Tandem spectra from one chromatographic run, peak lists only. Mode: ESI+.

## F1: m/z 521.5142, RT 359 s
217.0813[136]|217.1977[123]|373.0493[159]|389.1255[259]|408.0609[127]|413.8403[150]|416.0309[209]|438.8390[146]|451.4908[318]|481.0958[186]|481.1434[141]|498.4907[323]|498.5924[132]|507.2961[136]|507.4994[1000]|509.4905[150]|509.9759[414]|516.4929[177]

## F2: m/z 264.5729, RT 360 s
147.9730[142]|162.0772[164]|204.0293[164]|210.9579[156]|211.0284[156]|216.9675[204]|221.9783[213]|223.7406[142]|226.0315[1000]|234.0489[298]|235.0391[169]|240.9716[138]|241.0488[160]|244.0315[382]|244.9273[160]|250.0663[551]|253.0676[311]|258.9281[169]

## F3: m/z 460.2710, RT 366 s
119.0855[1000]|120.0886[146]|135.0808[532]|160.0071[56]|281.1389[221]|295.1115[75]|299.9048[53]|334.6534[93]|356.9156[58]|410.4887[54]|415.2124[800]|416.2163[172]|419.0775[58]|429.8478[51]|435.9933[63]|436.8505[60]|441.1769[54]|460.2741[574]

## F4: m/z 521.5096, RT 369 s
127.0415[108]|185.9495[108]|371.1897[112]|389.8524[143]|395.4827[224]|418.8401[116]|438.8314[170]|458.8242[151]|460.4960[127]|464.8168[112]|476.3385[116]|476.9713[127]|498.4901[753]|498.9933[201]|507.5059[1000]|511.9902[182]|516.5002[124]|519.0004[205]

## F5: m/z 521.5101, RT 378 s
177.0046[172]|178.8908[141]|257.0397[136]|344.8465[172]|345.8950[136]|375.7093[278]|391.8935[182]|452.0003[308]|457.0696[151]|470.3460[157]|486.9677[157]|498.5035[389]|507.4958[1000]|507.7280[146]|507.9995[157]|518.9747[167]|519.0125[318]|519.3029[217]

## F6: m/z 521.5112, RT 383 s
83.0852[132]|118.0046[132]|124.9986[235]|148.0524[148]|184.0746[1000]|229.9196[136]|372.8690[136]|386.7073[136]|489.8073[156]|498.4950[239]|499.0052[263]|499.9863[140]|507.5000[457]|508.0024[198]|518.2814[181]|518.3262[342]|518.9984[173]|519.2463[144]

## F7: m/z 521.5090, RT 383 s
184.0722[1000]|377.1382[105]|386.1348[95]|388.8950[97]|394.1569[92]|481.2970[119]|482.8447[85]|498.4821[275]|498.9905[102]|507.5006[219]|508.4900[146]|509.9852[102]|517.0137[85]|518.2848[88]|518.3308[236]|519.2858[109]|519.3309[217]|519.5059[97]

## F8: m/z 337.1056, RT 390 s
145.1002[92]|158.9290[83]|165.0590[149]|192.9099[112]|195.0562[109]|205.8881[83]|215.0555[102]|254.0509[86]|299.9208[83]|303.9326[99]|309.9328[92]|312.0279[92]|312.9290[142]|316.8645[79]|320.9011[76]|327.8605[92]|335.3242[92]|337.1084[1000]

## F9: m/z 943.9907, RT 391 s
430.3419[99]|484.8050[80]|548.2728[105]|635.6929[83]|655.2538[115]|699.8138[89]|715.0386[102]|724.9467[108]|725.8289[92]|731.0430[83]|748.4691[99]|776.9399[83]|804.1695[89]|833.6716[83]|848.1774[86]|899.0844[92]|914.6731[83]|943.9958[1000]

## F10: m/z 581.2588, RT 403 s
170.8623[54]|193.0618[57]|219.0128[50]|281.0774[112]|324.1588[55]|351.8370[57]|380.0616[52]|399.3524[54]|399.7975[57]|438.8368[50]|458.8242[52]|498.6862[54]|511.4177[45]|516.2166[62]|521.0928[50]|524.5374[62]|553.7530[62]|581.2595[1000]

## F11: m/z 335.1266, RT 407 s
122.1077[175]|149.0595[90]|150.0672[111]|159.1292[98]|161.0957[103]|182.0690[107]|220.0246[103]|259.0990[197]|261.0565[85]|268.0015[94]|274.1013[111]|294.2372[137]|294.8886[90]|300.9016[94]|310.9200[98]|311.1116[145]|333.2038[167]|335.1219[1000]

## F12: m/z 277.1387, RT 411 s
131.0022[79]|147.0349[61]|151.1160[35]|156.0368[280]|167.0164[29]|191.9316[30]|206.9758[30]|211.9849[37]|216.9707[36]|229.9937[123]|236.9443[43]|248.9429[56]|252.9576[45]|253.0107[38]|254.9529[48]|257.9657[29]|270.8114[33]|277.1382[1000]

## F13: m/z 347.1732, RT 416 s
81.0318[24]|131.0040[39]|156.0365[171]|158.9972[30]|165.0887[23]|189.0112[21]|200.0449[21]|219.0163[23]|223.0540[21]|228.0817[22]|259.9119[25]|261.0333[23]|275.1506[24]|305.2530[21]|308.1390[29]|311.0653[52]|313.2122[27]|347.1729[1000]

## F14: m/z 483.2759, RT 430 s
95.0870[94]|229.0847[89]|229.1169[78]|311.2565[1000]|312.2639[225]|320.1248[78]|350.8245[72]|374.8442[78]|386.7857[81]|389.8716[81]|401.8280[81]|421.3113[83]|429.3520[92]|430.8777[94]|431.0257[92]|437.8665[81]|446.8605[131]|480.1625[83]

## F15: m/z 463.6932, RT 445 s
84.0424[164]|113.0607[109]|130.0478[138]|156.0646[212]|177.0465[145]|229.0803[145]|252.1000[109]|285.1033[209]|335.2609[264]|379.0316[116]|388.8960[199]|416.1685[135]|421.9081[125]|426.1826[122]|455.1761[145]|459.2146[199]|460.2129[113]|463.6912[1000]

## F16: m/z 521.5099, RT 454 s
88.0344[132]|141.0121[145]|184.0758[335]|303.1758[132]|386.4678[123]|386.7157[167]|395.9982[128]|414.3590[145]|416.9179[128]|433.9433[159]|460.4973[123]|489.4410[172]|490.5490[141]|497.0208[137]|498.4939[1000]|499.2258[167]|507.4938[493]|508.0065[203]

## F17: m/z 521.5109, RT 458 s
177.0576[131]|304.0999[155]|321.0559[126]|365.1266[170]|412.0018[126]|436.3335[151]|439.8437[136]|443.7164[194]|452.2556[136]|453.4338[155]|461.0403[160]|467.2469[141]|498.4901[622]|507.4998[1000]|508.0047[636]|509.9960[311]|518.8698[219]|519.5095[136]

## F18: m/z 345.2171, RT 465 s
120.9626[100]|131.0061[103]|133.0908[80]|224.0630[106]|233.0974[189]|234.0992[103]|249.2590[66]|251.1030[93]|282.9340[63]|290.8816[73]|296.9264[80]|307.9042[56]|310.3197[106]|314.8297[56]|320.0468[83]|343.0026[90]|343.1230[96]|345.2209[1000]

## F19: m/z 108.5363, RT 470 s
77.9966[199]|85.0084[153]|86.0058[271]|86.0268[133]|87.0057[1000]|95.9404[184]|96.0102[816]|98.0149[255]|98.8938[143]|99.0097[265]|105.0151[388]|106.0139[163]

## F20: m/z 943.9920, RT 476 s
381.2147[87]|416.8576[71]|483.1376[73]|531.7548[76]|558.7700[71]|586.9235[76]|589.1770[95]|591.1619[71]|622.7313[87]|636.8187[79]|667.6370[79]|668.7159[98]|681.8408[90]|695.6464[82]|709.6621[95]|729.7747[71]|818.6147[73]|943.9890[1000]

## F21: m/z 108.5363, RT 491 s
86.9917[1000]|87.0049[871]|88.0228[936]|96.0081[452]

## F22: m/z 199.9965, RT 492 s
84.0850[600]|128.9490[460]|145.1036[300]|146.9630[420]|158.9702[1000]|159.0422[640]|170.9530[520]|175.9741[460]|176.0420[580]|176.9723[840]|187.0453[460]|196.9887[420]|199.9996[380]

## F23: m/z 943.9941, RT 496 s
121.0970[111]|177.0603[125]|249.1067[105]|466.6796[95]|586.1696[89]|628.9982[111]|655.7329[89]|661.5522[92]|670.7032[79]|700.0961[92]|735.1904[85]|800.0486[102]|803.0613[115]|831.7917[92]|847.9082[89]|867.4144[111]|892.6364[108]|943.9892[1000]

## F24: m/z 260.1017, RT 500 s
124.1107[117]|157.0695[114]|161.0567[126]|162.9913[117]|189.0561[289]|201.0554[252]|205.0458[123]|207.1634[111]|217.0482[237]|227.0723[271]|228.0833[178]|229.0522[1000]|230.0476[135]|231.1010[123]|243.0637[157]|244.0741[117]|257.0930[114]|260.1036[911]

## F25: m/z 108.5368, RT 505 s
87.0073[116]|87.0236[87]|89.5014[98]|98.5122[1000]|98.6291[55]|104.5147[109]|106.0345[142]

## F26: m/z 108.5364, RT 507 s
80.0489[463]|80.9925[634]|87.0071[1000]|96.0096[805]|98.0144[780]|99.0135[634]

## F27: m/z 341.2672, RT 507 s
104.1157[89]|183.0757[110]|195.0152[76]|214.9274[103]|220.0263[79]|223.0713[76]|264.9686[82]|273.9435[76]|281.0856[110]|297.6899[100]|314.8833[86]|316.2289[120]|318.1556[93]|319.3448[120]|329.0094[96]|332.9516[89]|338.8942[117]|341.2654[1000]

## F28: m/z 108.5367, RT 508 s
87.0037[1000]|96.0081[610]|97.1272[186]|98.0150[356]

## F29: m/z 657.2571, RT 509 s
282.9894[99]|337.1115[94]|441.1925[164]|442.1870[89]|454.1648[115]|467.1636[133]|468.1792[102]|469.7565[94]|525.2029[128]|528.2468[91]|540.2755[96]|569.2405[94]|570.2572[112]|597.2311[703]|598.2416[591]|599.2453[336]|629.2581[117]|657.2587[1000]

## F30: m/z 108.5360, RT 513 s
86.0055[231]|87.0034[1000]|88.9055[266]|90.9513[133]|95.0107[203]|95.0302[112]|96.0077[762]|98.0043[238]|99.0143[161]|104.0351[217]|105.0192[175]

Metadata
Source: Citrus sinensis
MS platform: maXis 4G
Preparation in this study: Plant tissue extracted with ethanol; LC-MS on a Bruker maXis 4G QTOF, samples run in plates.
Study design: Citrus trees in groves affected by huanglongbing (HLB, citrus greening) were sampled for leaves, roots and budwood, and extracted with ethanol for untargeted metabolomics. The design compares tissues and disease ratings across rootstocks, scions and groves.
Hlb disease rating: 5
Genotype: rootstock: Swingle
Material: Leaf
Health: Sick
Strain: Hamlin
Dataset: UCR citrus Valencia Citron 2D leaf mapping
